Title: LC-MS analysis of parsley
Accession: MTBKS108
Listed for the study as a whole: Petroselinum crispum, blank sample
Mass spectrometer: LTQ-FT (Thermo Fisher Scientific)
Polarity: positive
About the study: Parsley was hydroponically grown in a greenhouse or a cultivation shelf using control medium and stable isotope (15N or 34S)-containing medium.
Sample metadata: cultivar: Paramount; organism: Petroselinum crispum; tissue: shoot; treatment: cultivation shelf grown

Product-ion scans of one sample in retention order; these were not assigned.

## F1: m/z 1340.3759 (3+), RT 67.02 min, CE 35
strong (>30%): 789.5942 1041.4531 1177.5056 1222.9155 1269.3257 1300.7208 1303.7361 1330.8412
medium (5-30%): 523.9203 1055.2151

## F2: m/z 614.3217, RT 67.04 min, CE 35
strong (>30%): 595.4764 596.3696
medium (5-30%): 327.2787 371.1938 463.3107 480.1328 483.5057 532.5151 569.3987 585.4052

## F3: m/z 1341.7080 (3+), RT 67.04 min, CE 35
strong (>30%): 1475.9188 1617.3915 1618.2585
medium (5-30%): 787.8841 940.8058 1130.2869 1370.6543 1419.9319 1569.2211 1608.8207

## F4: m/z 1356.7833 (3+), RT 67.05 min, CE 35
strong (>30%): 1198.4763 1796.5970 1797.3473
medium (5-30%): 1232.1781 1247.3146 1247.9824 1404.2501 1591.5764 1648.3839 1847.5782

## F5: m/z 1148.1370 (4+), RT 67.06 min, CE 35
strong (>30%): 450.8630 535.7726 678.0533 686.2598 790.7293 951.6273 961.6908 968.3829 1237.8789 1335.0350

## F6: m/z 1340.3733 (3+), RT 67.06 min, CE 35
strong (>30%): 890.6244 1072.1559 1205.8004 1298.7510
medium (5-30%): 1145.8176 1591.6093

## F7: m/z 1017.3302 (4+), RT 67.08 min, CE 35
strong (>30%): 998.4429
medium (5-30%): 308.1489 836.4365 854.3892 887.3330 888.5280 986.8726 996.0112 1000.3928 1156.3368

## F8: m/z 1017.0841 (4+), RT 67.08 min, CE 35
strong (>30%): 308.3006 836.4376 854.4934 976.4602 980.4531 987.3199 998.3650 999.3538 1000.1499
medium (5-30%): 707.4681

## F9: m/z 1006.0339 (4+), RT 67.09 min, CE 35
strong (>30%): 987.4581 1078.5654 1080.3116 1214.9757 1369.8049
medium (5-30%): 874.7096 942.2708 976.5277 1058.9653 1186.1813

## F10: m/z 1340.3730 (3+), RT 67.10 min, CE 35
strong (>30%): 1123.1656 1127.8839 1130.8594 1323.9259 1420.0189 1618.3641 1705.6132
medium (5-30%): 817.2201 1554.9836 1609.2592

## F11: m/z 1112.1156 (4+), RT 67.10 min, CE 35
strong (>30%): 648.3078 1012.6210 1068.1982 1409.0504 1518.4020 1574.7538
medium (5-30%): 468.8887 705.5389 777.7090 1058.6206

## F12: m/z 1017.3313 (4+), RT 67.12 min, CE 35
strong (>30%): 308.1710 854.4916 855.4927 887.1931 930.5400 995.7487 998.4066 1000.0228 1000.6768
medium (5-30%): 950.9965

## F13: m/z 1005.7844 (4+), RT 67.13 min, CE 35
strong (>30%): 584.0603 830.0685 872.5757 987.3256 988.9973 1078.1409 1079.9778 1171.5059 1214.8141 1305.7145

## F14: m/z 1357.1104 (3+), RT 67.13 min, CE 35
strong (>30%): 1198.6462 1248.0045 1797.4172
medium (5-30%): 1232.3250 1304.0831 1404.3290 1461.1158 1648.4241 1796.7775 1798.3439

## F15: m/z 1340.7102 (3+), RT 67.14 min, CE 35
strong (>30%): 881.0453 1079.7166 1219.5859 1305.0709 1617.5210 1618.9598 1739.5857
medium (5-30%): 717.6429 903.2531 933.3319

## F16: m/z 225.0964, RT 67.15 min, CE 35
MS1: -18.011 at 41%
strong (>30%): 183.8858 206.9727 209.0238
medium (5-30%): 146.9993 163.0299 179.1379 182.9205 189.1226 197.0357 204.2365

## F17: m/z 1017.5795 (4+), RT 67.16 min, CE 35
strong (>30%): 836.2701 854.3086 855.3955 878.9360 914.2296 970.5790 998.6938 999.6097 1120.1650 1155.1318

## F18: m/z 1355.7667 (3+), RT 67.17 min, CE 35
strong (>30%): 1198.3024 1247.5171 1796.9330
medium (5-30%): 1231.9476 1303.6892 1404.2003 1460.3373 1461.0223 1648.3134 1847.1959

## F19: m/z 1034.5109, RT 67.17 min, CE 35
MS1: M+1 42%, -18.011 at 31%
strong (>30%): 998.4193 1016.5615
medium (5-30%): 728.4147 836.5315 887.7401 891.4235 1015.9609 1021.0854
weak (<5%): 905.5798 980.2096

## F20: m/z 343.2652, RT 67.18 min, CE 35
strong (>30%): 325.2140
weak (<5%): 240.2638 307.1917

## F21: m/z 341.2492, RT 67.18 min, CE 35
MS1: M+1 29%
strong (>30%): 323.2917
medium (5-30%): 247.2625
weak (<5%): 109.0842 121.1479 135.0930 146.9687 161.1111 283.2462 305.3051

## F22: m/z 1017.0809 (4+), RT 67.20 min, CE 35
strong (>30%): 765.6933 854.2206 855.4073 878.5879 970.8523 973.5579 998.2449 999.2073 1063.5728 1155.7437

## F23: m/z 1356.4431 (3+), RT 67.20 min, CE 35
strong (>30%): 1198.3867 1247.3306 1247.9670 1796.5641 1797.1970
medium (5-30%): 1183.6987 1219.0366 1231.9648 1648.2749 1847.4027

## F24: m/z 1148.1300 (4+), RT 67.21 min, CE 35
strong (>30%): 876.8279 926.1492 1334.5712 1370.1626 1419.6377
medium (5-30%): 827.2485 905.1472 961.5720 962.2816 1469.0975

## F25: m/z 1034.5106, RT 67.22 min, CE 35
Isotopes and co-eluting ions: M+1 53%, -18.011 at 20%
strong (>30%): 998.5017 1016.3967
medium (5-30%): 836.4211 887.4138 1017.9622
weak (<5%): 707.5602 869.9681 890.6172 980.8160 1006.8612

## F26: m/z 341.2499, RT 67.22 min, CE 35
strong (>30%): 323.2587
weak (<5%): 109.0002 120.9922 135.1069 149.0389 160.9367 247.2488 295.1093 305.3353

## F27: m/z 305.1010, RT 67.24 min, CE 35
strong (>30%): 203.0137
weak (<5%): 287.2137

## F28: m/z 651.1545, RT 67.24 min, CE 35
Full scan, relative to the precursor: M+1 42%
strong (>30%): 271.0743 519.1478
medium (5-30%): 272.1111 433.1038 520.2634 565.0865
weak (<5%): 475.2363 633.3890

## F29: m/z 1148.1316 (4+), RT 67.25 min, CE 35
strong (>30%): 826.9197 1334.3762 1370.1505 1468.9360
medium (5-30%): 648.5878 876.4557 912.3251 925.6863 961.6820 1525.7120

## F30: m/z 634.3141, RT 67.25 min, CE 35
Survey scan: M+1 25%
strong (>30%): 359.3099 505.2370
medium (5-30%): 209.0609 385.2886 402.2949 413.3295 488.2894 559.3056 615.3427 616.3923

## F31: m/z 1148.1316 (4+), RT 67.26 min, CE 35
strong (>30%): 370.3084 711.8074 817.9475 1014.7117 1030.4922 1090.5522 1120.0765 1129.7134 1130.7402 1370.5645

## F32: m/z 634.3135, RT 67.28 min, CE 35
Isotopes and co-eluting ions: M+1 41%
strong (>30%): 359.2675 505.2033
medium (5-30%): 209.1204 313.2286 385.3005 402.2012 488.3492 559.4264 615.3937 616.3611

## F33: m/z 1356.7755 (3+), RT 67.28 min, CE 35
strong (>30%): 1198.4629 1247.5620 1797.0604
medium (5-30%): 1183.6001 1232.1329 1303.8081 1304.5947 1404.6072 1648.2548 1797.7312

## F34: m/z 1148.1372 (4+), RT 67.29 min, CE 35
strong (>30%): 876.5680 949.4888 961.6788 987.8843 1334.4274 1369.8558 1419.5287 1469.0254
medium (5-30%): 686.4034 1525.3755

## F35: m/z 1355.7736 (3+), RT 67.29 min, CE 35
strong (>30%): 1198.1873 1247.3494 1303.1292 1496.4493 1638.7435 1796.5594
medium (5-30%): 899.8553 1261.2386 1338.4003 1637.5179

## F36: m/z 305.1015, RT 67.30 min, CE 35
strong (>30%): 202.9931
weak (<5%): 287.2469

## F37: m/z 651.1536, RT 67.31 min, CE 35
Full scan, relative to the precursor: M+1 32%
strong (>30%): 271.0576 519.1729
medium (5-30%): 433.1318 565.1802
weak (<5%): 402.9871 475.2465 632.4775 633.3986

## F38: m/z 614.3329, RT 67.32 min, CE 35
strong (>30%): 595.4505 596.2838 596.8865
medium (5-30%): 397.3829 489.0231 553.5008 554.8767 576.6938 581.4212 586.4395

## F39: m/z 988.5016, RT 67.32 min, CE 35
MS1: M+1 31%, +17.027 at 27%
strong (>30%): 679.4610 826.5276
medium (5-30%): 697.4442 808.6027 841.4023 859.4709
weak (<5%): 501.3700 661.4897 790.6434 970.0793

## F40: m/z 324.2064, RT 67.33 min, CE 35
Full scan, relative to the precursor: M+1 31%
strong (>30%): 268.1862
weak (<5%): 212.1372

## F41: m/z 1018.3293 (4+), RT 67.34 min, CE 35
strong (>30%): 765.6393 851.0507 878.7850 879.6833 914.6219 971.0035 1063.8793 1155.3589 1156.1602 1247.7734

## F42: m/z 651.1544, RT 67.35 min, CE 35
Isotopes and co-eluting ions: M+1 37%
strong (>30%): 271.0873 519.1701
medium (5-30%): 433.1589 565.1755
weak (<5%): 403.3152 475.2010 633.3701

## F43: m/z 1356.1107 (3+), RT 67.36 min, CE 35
strong (>30%): 1198.1355 1247.2830 1796.6536
medium (5-30%): 1192.4126 1231.7717 1303.9230 1338.1334 1460.5487 1648.0055 1847.3395

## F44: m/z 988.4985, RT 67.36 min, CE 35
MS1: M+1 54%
strong (>30%): 679.4714 826.5497
medium (5-30%): 661.4521 697.4631 790.5549 808.5156 841.5264 859.5717
weak (<5%): 751.5635 970.5465

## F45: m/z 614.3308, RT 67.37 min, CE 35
strong (>30%): 595.4641 596.3454
medium (5-30%): 355.1594 480.0562 483.5286 527.3611 556.3233 567.4692 570.2433 597.4344

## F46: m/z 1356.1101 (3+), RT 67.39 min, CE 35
strong (>30%): 1198.1254 1796.7454
medium (5-30%): 1183.5386 1231.8733 1247.2563 1404.0304 1460.3754 1534.0175 1554.5707 1648.1046

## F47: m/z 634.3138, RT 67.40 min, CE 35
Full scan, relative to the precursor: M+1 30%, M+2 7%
strong (>30%): 359.2377 505.2390
medium (5-30%): 208.9736 360.2156 385.3170 402.1622 488.2556 506.2626 559.3415 616.4547

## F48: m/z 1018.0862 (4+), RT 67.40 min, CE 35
strong (>30%): 765.7401 878.8619 879.8167 970.9595 1063.6295 1120.4180 1155.0083 1155.8494 1183.6067
medium (5-30%): 1247.7886

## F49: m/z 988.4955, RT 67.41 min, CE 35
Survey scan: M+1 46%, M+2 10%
strong (>30%): 679.4607 826.4451 827.5232
medium (5-30%): 680.5292 697.3732 808.4509 809.5162 841.4581 842.4349 859.3660

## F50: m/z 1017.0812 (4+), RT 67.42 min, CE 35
strong (>30%): 765.6223 878.7875 970.8713 1063.8492 1156.0157 1183.7517 1247.6974 1269.1986
medium (5-30%): 999.5533 1154.8394

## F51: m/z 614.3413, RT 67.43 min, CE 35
strong (>30%): 533.5684 595.5131 596.3653
medium (5-30%): 345.8735 395.3148 449.2853 457.1232 534.5145 539.2826 582.4352

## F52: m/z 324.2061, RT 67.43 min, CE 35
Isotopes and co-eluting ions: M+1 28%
strong (>30%): 268.1623
weak (<5%): 212.1626

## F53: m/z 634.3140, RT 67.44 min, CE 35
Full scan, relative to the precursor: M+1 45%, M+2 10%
strong (>30%): 359.1990 505.2480
medium (5-30%): 209.1083 360.2922 385.2554 402.1502 403.2628 488.3665 506.3506 559.3100

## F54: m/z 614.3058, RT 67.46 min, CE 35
strong (>30%): 439.4993 533.3940 582.4117 595.4848 596.2155
medium (5-30%): 379.9717 447.4244 555.4044 572.7452 581.5010

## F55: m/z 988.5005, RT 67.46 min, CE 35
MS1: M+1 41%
strong (>30%): 679.5011 826.4626 827.5593
medium (5-30%): 680.4092 697.4581 808.5635 809.5660 841.5023 859.3644 970.4995

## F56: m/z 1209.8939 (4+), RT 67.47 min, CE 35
strong (>30%): 557.6211 831.8553 847.4178 1046.8188 1047.6636 1151.9424 1173.6064 1191.8364 1467.0516 1475.6514

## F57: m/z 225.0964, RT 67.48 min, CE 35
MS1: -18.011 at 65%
strong (>30%): 183.8984 207.1113
medium (5-30%): 147.0660 169.0231 179.0740 183.2054 189.1487 197.0931 209.0449
weak (<5%): 181.2130

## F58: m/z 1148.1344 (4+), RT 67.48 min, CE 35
strong (>30%): 876.7424 1334.6483 1419.5726
medium (5-30%): 827.2408 912.2618 925.9652 961.6786 1370.0232 1439.3947 1469.2030

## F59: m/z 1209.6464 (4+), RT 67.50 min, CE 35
strong (>30%): 470.5079 1047.6786 1080.5648 1134.4446 1167.7795 1180.2546 1191.4325 1623.9950 1651.0343
medium (5-30%): 1076.9342

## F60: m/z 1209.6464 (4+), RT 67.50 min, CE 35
strong (>30%): 617.9054 1007.4569 1047.3505 1080.7451 1165.4862 1191.5654 1273.7146
medium (5-30%): 343.2990 442.5479 1166.9663

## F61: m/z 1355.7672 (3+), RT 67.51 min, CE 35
strong (>30%): 1155.7081 1198.0426 1231.9893 1247.3809 1796.7418
medium (5-30%): 1297.0829 1403.9023 1471.2001 1787.7913 1924.2903

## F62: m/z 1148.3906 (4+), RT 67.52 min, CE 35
strong (>30%): 961.6656 1334.6512 1335.4830 1370.3066
medium (5-30%): 876.4717 877.1228 926.2749 1045.7202 1419.7688 1469.1469

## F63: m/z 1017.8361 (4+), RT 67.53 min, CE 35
strong (>30%): 765.5874 878.7249 879.7375 914.2643 970.7316 1063.6038 1120.1234 1155.5996 1183.5132 1247.3416

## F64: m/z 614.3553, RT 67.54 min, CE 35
strong (>30%): 595.3583 596.4267
medium (5-30%): 286.2101 432.3342 434.7391 533.2733 577.5925 581.9757 582.6128 597.5170

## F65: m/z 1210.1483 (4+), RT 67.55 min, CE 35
strong (>30%): 996.1422 1047.4032 1064.4917 1355.5504 1476.0479 1801.7020
medium (5-30%): 867.6128 1073.5496 1171.3032 1437.3134

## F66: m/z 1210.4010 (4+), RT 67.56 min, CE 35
strong (>30%): 796.5209 1031.8472 1143.4056 1151.3469 1155.1034 1163.9904 1173.7603 1446.8092 1451.1244 1503.7051

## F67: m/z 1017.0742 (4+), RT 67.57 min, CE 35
strong (>30%): 765.5988 878.8147 879.6056 914.3344 970.9189 1063.3926 1154.9800 1155.7361 1247.6047 1268.8389

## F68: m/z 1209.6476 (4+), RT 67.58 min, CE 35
strong (>30%): 709.9866 884.1858 996.1251 1058.8903 1101.4519 1123.5269 1223.6169 1361.1959 1498.6986
medium (5-30%): 673.4523

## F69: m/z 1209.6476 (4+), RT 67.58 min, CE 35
strong (>30%): 1047.4265 1174.5884 1188.6692 1191.5222 1295.3899 1457.5044 1756.6329
medium (5-30%): 1000.9005 1080.5151 1252.6792

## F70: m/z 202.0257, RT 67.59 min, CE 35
strong (>30%): 173.9829
medium (5-30%): 146.0139

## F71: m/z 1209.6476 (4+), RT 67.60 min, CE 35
strong (>30%): 1427.6268 1476.4374
medium (5-30%): 1032.3431 1058.2847 1153.0570 1275.9360 1331.7798 1470.6429 1496.1165 1757.9532

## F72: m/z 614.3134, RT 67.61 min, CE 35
strong (>30%): 524.2638 533.6147 553.4874 582.4702 595.5735 596.3653
medium (5-30%): 554.7219 577.4914 581.4621 597.3732

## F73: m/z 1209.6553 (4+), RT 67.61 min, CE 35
strong (>30%): 824.1517 883.7388 1028.6394 1044.9143 1047.9348 1051.6528 1079.3883 1171.3425 1191.5430
medium (5-30%): 1077.4202

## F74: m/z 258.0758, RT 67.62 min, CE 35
strong (>30%): 216.9399 239.1383 240.1505
medium (5-30%): 77.0411 201.0857 212.1703 229.1550 230.0698 237.0732 241.1562

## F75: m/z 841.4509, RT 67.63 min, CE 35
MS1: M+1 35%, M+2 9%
strong (>30%): 679.5032
medium (5-30%): 558.4659 590.5193 661.5138 787.6144
weak (<5%): 703.5109 752.4614 805.6143 823.6532

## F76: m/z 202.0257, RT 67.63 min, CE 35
strong (>30%): 173.9630
medium (5-30%): 145.8844
weak (<5%): 118.0304

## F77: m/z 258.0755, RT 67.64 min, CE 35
strong (>30%): 217.0128 229.0772 230.1884 239.0880 240.0715
medium (5-30%): 187.0890 198.1004 211.2581 215.1286 237.2221

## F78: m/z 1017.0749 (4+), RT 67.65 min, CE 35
strong (>30%): 308.3177 461.6404 698.7594 854.4170 929.8590 971.0659 981.9066 985.3966 998.4866 999.8127

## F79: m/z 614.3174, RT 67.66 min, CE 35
strong (>30%): 582.2112 595.4580 596.5626 597.5013
medium (5-30%): 319.7997 489.4441 506.5948 533.1946 568.3015 578.0397

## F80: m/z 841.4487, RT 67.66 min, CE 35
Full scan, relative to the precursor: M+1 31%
strong (>30%): 679.4870
medium (5-30%): 558.6562 590.4782 661.4826 752.4827 787.6714 805.5295 823.5341
weak (<5%): 556.5146 644.4254

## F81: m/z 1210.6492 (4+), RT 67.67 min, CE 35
strong (>30%): 1476.7881
medium (5-30%): 718.6987 1131.8895 1192.2285 1261.9462 1332.1228 1459.2208 1460.8331 1462.0619 1756.7111

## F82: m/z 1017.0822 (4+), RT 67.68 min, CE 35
strong (>30%): 822.4905 847.6891 852.8629 854.5800 855.2745 894.9563 914.2675 998.7937 1155.5579 1277.3162

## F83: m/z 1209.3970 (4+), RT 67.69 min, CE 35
strong (>30%): 410.6145 1261.8960 1470.7281 1476.2229 1476.9886
medium (5-30%): 1178.1147 1256.3903 1355.8365 1394.1024 1936.4393

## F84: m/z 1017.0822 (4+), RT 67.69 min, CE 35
strong (>30%): 854.3490 972.3722 991.1721 994.9749 998.5033 1158.1311
medium (5-30%): 376.6380 408.4370 1008.5118 1055.3966

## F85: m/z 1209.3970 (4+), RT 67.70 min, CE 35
strong (>30%): 884.5365 1046.4841 1077.9507 1079.7919 1145.9076 1161.4110 1190.7609 1191.6564 1473.1497 1769.2196

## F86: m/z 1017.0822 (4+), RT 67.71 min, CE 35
strong (>30%): 765.7780 878.8221 970.9542 1063.8870 1120.4392 1155.9796 1247.7196 1269.2549
medium (5-30%): 879.6758 1184.0873

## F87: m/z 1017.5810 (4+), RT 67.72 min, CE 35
strong (>30%): 737.2909 768.6328 878.7753 970.6511 998.3247 999.4331 1063.9268 1155.5336 1220.0381 1297.5853

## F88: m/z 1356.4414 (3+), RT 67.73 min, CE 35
strong (>30%): 1198.2402 1247.5327 1796.5883 1797.2059
medium (5-30%): 1218.9238 1231.9863 1303.8512 1404.3337 1648.3635 1788.3445

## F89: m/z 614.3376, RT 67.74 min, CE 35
strong (>30%): 533.5701 569.7877 581.4135 595.4338 596.5440 597.3359 605.5709
medium (5-30%): 567.3059 568.6243 582.2112

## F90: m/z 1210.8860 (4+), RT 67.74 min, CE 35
strong (>30%): 1262.0581 1394.1869 1476.7833
medium (5-30%): 686.3853 1155.3872 1192.5752 1290.7196 1452.6117 1801.7843 1859.9250

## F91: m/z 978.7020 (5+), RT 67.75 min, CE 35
strong (>30%): 893.5795 950.0952 1109.6689 1120.9015 1156.4552 1191.9093 1320.8693 1394.2236 1486.2465 1486.8945

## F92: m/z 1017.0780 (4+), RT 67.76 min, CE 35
strong (>30%): 878.7526 970.7424 1063.6455 1155.5444 1247.2291 1268.8950
medium (5-30%): 971.4144 1120.1516 1183.1824 1192.0526

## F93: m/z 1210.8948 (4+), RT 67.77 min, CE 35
strong (>30%): 1476.7926
medium (5-30%): 1150.2826 1159.5175 1164.4473 1255.8436 1262.0261 1293.8761 1332.8796 1437.7539 1476.1536

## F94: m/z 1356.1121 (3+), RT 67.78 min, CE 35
strong (>30%): 1198.2896 1796.9987
medium (5-30%): 1218.9772 1231.9382 1247.3171 1247.9685 1303.6688 1403.9979 1460.6527 1648.6732

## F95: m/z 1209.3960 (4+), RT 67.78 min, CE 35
strong (>30%): 767.4500 994.7847 1003.6311 1028.5939 1040.0740 1046.5991 1076.0197 1127.4282 1144.5242 1378.5496

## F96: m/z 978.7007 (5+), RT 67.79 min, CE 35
strong (>30%): 634.1356 958.7746 1120.9167 1156.3198 1189.0900 1195.4208 1320.6577 1321.2749 1394.6874 1487.0867

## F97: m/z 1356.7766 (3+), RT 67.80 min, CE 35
strong (>30%): 1198.4963 1797.2203
medium (5-30%): 1183.6837 1219.5094 1232.1772 1247.4111 1248.2075 1303.7188 1460.7499 1648.2905

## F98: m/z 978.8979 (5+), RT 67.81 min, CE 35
strong (>30%): 959.2503 1116.2607 1156.5079 1182.8550 1189.1608 1191.9325 1320.6520 1321.4510 1486.5677 1487.4628

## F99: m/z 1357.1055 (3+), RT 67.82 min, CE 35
strong (>30%): 1198.6659 1247.6742 1797.0948 1797.8751
medium (5-30%): 1232.4009 1248.4902 1404.2720 1648.4642 1649.1652 1847.9720

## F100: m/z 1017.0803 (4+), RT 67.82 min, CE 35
strong (>30%): 308.1256 854.4373 996.0316 998.6199 999.4077
medium (5-30%): 443.8163 770.8052 988.5449 989.3870 994.9142

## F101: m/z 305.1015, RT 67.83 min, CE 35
strong (>30%): 203.0246
weak (<5%): 287.1876

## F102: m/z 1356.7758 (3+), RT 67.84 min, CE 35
strong (>30%): 1198.4651 1247.6692 1797.0922 1797.7571
medium (5-30%): 1183.8396 1232.1501 1248.6135 1303.6036 1404.1023 1648.7255

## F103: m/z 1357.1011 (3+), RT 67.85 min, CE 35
strong (>30%): 1198.6786 1248.0928 1797.0692 1797.7683
medium (5-30%): 1219.3445 1232.4796 1247.4026 1304.0068 1648.9012 1848.0692

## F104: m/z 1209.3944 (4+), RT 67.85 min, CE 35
strong (>30%): 1164.2748 1461.3158 1476.7772
medium (5-30%): 1036.7458 1192.5326 1422.0261 1451.7650 1743.5594 1757.1569 1766.4481

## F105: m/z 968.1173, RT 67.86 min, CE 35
strong (>30%): 410.1725 602.2539 609.4922 701.9047 803.0336 805.3827 872.4989 909.3349 946.1357 949.1262

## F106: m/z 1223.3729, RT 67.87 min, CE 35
strong (>30%): 644.9375 654.0486 809.2001 959.7751 1090.9897 1116.8054 1188.5432 1196.6809 1200.9861 1207.7865

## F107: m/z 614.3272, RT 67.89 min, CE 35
strong (>30%): 533.5646 541.8218 567.2280 595.4653 596.3770
medium (5-30%): 542.6304 552.5383 568.1821 569.1998 583.3095

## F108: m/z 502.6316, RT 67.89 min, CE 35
strong (>30%): 394.4260 484.3049
medium (5-30%): 268.2215 363.0352 376.1930 395.2710 466.1655 485.1309 493.3922 494.0541

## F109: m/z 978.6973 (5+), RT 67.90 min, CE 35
strong (>30%): 1116.6293 1121.2122 1156.3627 1189.5834 1191.7367 1192.5668 1320.9019 1394.0902 1487.0023 1487.7325

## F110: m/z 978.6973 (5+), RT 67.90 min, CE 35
strong (>30%): 808.8154 959.8692 1110.3732 1116.7045 1121.1383 1156.5173 1191.9338 1320.6573 1394.2582 1487.4015

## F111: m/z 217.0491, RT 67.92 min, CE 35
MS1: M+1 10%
strong (>30%): 184.9644 202.0056
medium (5-30%): 161.0651 173.0587 189.0137

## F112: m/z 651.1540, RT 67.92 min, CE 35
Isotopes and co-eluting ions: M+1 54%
strong (>30%): 271.0652 519.1522
medium (5-30%): 433.1534 565.1915
weak (<5%): 475.2253 632.3948 633.2553

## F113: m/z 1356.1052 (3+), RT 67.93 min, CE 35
strong (>30%): 1198.1027 1247.4191 1796.7184
medium (5-30%): 1231.9546 1303.8533 1403.7484 1460.3788 1591.1794 1647.9839 1846.9675

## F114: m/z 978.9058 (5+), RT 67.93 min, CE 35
strong (>30%): 634.3730 959.5750 1116.4272 1120.8167 1156.3004 1182.2688 1191.9591 1320.8217 1394.4521 1487.0670

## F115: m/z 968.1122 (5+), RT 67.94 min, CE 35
strong (>30%): 1102.8579 1261.3071
medium (5-30%): 805.6160 857.9726 872.9119 902.4088 1045.1198 1092.8899 1104.8817 1255.1788

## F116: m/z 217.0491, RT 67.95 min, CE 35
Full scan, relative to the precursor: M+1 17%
strong (>30%): 185.0472 201.9985
medium (5-30%): 161.1041 173.0830 189.0327

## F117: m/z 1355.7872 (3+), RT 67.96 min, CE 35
strong (>30%): 1198.0828 1796.6844
medium (5-30%): 1218.8071 1231.8870 1247.3737 1304.0781 1460.4379 1648.0254 1788.2429 1797.5607

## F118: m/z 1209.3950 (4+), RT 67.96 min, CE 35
strong (>30%): 1476.9139
medium (5-30%): 565.3167 1054.9047 1262.0056 1285.0902 1307.3285 1357.1511 1427.9728 1465.1565 1558.3746
